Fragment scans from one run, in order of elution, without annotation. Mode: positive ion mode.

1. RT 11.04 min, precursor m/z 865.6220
865.622 100

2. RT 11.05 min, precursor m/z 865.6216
865.621 100

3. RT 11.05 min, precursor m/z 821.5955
821.596 100
818.633 2

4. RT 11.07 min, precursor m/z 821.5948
821.594 100

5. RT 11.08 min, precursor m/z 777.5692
777.567 100
775.552 1
184.072 2

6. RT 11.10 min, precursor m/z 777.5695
777.570 100
184.073 1
177.110 1

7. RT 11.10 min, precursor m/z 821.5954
821.597 100

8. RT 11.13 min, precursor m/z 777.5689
777.569 100
184.076 1

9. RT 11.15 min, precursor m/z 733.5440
733.543 100
731.518 1
731.471 1
184.073 1
133.088 1

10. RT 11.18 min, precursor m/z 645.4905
645.491 100

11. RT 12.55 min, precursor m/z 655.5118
655.512 100
653.524 4
653.469 4
652.521 4

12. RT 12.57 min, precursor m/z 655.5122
655.511 100
653.518 7
652.523 6
283.263 5

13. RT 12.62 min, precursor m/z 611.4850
611.485 100
609.471 4
283.260 8

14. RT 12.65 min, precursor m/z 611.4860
611.486 100
311.299 4
283.265 9

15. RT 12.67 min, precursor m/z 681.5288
681.528 100
679.547 54
678.540 6

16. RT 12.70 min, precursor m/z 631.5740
631.575 50
629.476 20
329.192 11
309.278 6
283.153 23
253.216 8
253.142 19
208.101 13
207.100 100
178.091 11
177.089 87

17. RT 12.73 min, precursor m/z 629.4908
627.510 4
626.503 5
521.413 4
329.194 20
283.150 24
253.217 11
253.142 21
208.103 10
207.100 100
178.092 11
177.090 94

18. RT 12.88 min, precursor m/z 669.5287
669.529 100
667.548 6
666.536 5
635.516 5
312.305 7
311.298 30
284.271 8
283.265 31

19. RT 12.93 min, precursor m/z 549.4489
549.447 100
548.611 5

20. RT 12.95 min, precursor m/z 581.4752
581.918 5
581.476 100

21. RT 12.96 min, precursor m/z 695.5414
695.543 100
693.564 34
311.296 15
309.284 7

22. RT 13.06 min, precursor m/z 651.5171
651.518 100
649.543 12
648.554 4

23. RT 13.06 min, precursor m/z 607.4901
607.493 100
604.611 7

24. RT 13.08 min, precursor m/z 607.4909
607.490 100
605.493 4

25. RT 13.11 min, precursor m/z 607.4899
607.490 100
605.612 6
604.612 5
283.262 4

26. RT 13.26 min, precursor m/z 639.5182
639.519 100
313.306 3
312.298 7
311.295 37
284.268 10
283.264 42

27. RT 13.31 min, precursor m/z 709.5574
709.558 100
707.573 3

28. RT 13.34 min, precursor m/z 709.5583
709.559 100
707.572 8

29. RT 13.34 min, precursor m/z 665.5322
665.533 100
312.300 4
311.296 4
309.283 4

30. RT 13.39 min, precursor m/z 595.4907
595.490 100

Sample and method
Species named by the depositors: Homo sapiens
Acquired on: maXis
Preparation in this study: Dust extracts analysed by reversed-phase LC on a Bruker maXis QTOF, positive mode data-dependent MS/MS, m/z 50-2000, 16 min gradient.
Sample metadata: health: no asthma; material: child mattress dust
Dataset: Mattress Dust
